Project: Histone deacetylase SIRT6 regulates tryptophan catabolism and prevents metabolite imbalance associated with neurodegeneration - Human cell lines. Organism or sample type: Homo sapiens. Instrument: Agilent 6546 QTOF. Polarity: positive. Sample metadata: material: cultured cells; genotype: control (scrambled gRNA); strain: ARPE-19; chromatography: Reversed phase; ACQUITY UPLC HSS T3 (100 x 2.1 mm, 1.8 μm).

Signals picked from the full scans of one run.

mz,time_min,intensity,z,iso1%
156.042,11.27,2.5e4,-,-
263.161,11.27,2.1e4,-,-
879.967,11.27,1.8e4,2,54
273.253,11.29,3.5e4,1,20
339.177,11.29,3.3e4,-,-
694.884,11.29,2.5e4,-,-
242.284,11.31,4.9e4,-,-
239.127,11.31,4.0e4,-,-
297.130,11.31,3.6e4,-,-
199.180,11.31,1.9e4,-,-
686.385,11.31,1.6e4,2,69
230.247,11.33,1.1e5,1,18
83.060,11.33,2.0e4,-,-
878.963,11.35,3.4e4,2,83
228.268,11.38,5.2e4,-,-
758.013,11.38,2.0e4,3,95
211.130,11.38,1.7e4,-,-
763.680,11.38,1.6e4,-,-
198.185,11.40,6.6e4,-,-
207.135,11.40,6.0e4,-,-
283.093,11.40,5.9e4,1,17
306.169,11.40,4.1e4,-,-
952.965,11.40,2.3e4,-,-
157.122,11.40,2.0e4,-,-
261.111,11.40,1.8e4,-,-
278.138,11.40,1.7e4,-,-
797.937,11.44,6.1e4,-,-
930.482,11.44,4.6e4,-,-
227.200,11.44,3.7e4,-,-
875.395,11.44,2.2e4,1,63
967.481,11.46,2.4e4,2,66
194.151,11.48,6.2e4,-,-
255.158,11.48,2.8e4,-,-
333.167,11.48,2.6e4,-,-
311.184,11.48,2.5e4,-,-
808.929,11.48,2.1e4,2,75
277.140,11.48,1.7e4,-,-
659.239,11.50,1.7e4,-,-
184.169,11.52,7.7e4,-,-
265.140,11.52,7.1e4,1,15
223.063,11.54,1.3e5,-,-
798.439,11.54,5.1e4,2,60
532.294,11.54,1.7e4,-,-
118.094,11.56,3.1e4,-,-
952.464,11.56,2.0e4,-,-
355.245,11.61,7.0e4,-,-
941.975,11.61,4.7e4,-,-
333.263,11.61,2.2e4,-,-
251.173,11.61,2.1e4,-,-
920.996,11.61,2.0e4,-,-
180.136,11.63,4.3e4,-,-
799.445,11.65,1.6e4,-,-
251.125,11.67,6.7e4,-,-
933.507,11.67,1.9e4,-,-
801.451,11.67,1.6e4,-,-
236.164,11.69,2.6e4,-,-
966.979,11.69,2.6e4,-,-
277.140,11.71,1.2e5,-,-
255.158,11.71,1.1e5,-,-
300.216,11.71,1.0e5,-,-
272.187,11.71,8.6e4,1,19
658.237,11.71,6.1e4,-,-
249.205,11.71,4.8e4,-,-
239.163,11.71,3.8e4,-,-
293.113,11.71,3.0e4,-,-
875.729,11.71,2.6e4,3,87
295.189,11.71,1.9e4,-,-
335.182,11.71,1.8e4,-,-
351.213,11.75,1.2e5,1,22
214.089,11.75,1.1e5,1,13
919.491,11.75,6.5e4,2,99
228.195,11.75,2.0e4,-,-
455.383,11.77,2.6e4,-,-
270.315,11.81,6.8e4,-,-
930.984,11.81,4.5e4,1,34
299.182,11.84,2.7e4,-,-
337.234,11.84,2.4e4,-,-
201.184,11.86,2.4e4,-,-
613.664,11.88,2.5e4,-,-
119.089,11.90,4.6e4,-,-
920.494,11.90,3.9e4,-,-
762.700,11.90,3.0e4,-,-
221.151,11.90,2.5e4,-,-
263.161,11.92,1.8e4,-,-
788.962,11.94,6.4e4,-,-
229.119,11.94,3.5e4,-,-
252.195,11.94,2.0e4,-,-
332.206,11.96,8.5e4,-,-
300.289,11.96,3.0e4,-,-
304.175,11.98,8.4e4,-,-
113.059,11.98,3.5e4,-,-
890.654,11.98,3.4e4,-,-
265.104,11.98,2.4e4,-,-
454.154,11.98,2.1e4,-,-
283.115,12.00,6.8e4,-,-
262.143,12.00,5.7e4,-,-
941.473,12.00,4.9e4,1,63
306.190,12.00,3.0e4,-,-
278.159,12.00,2.5e4,-,-
204.086,12.00,1.9e4,-,-
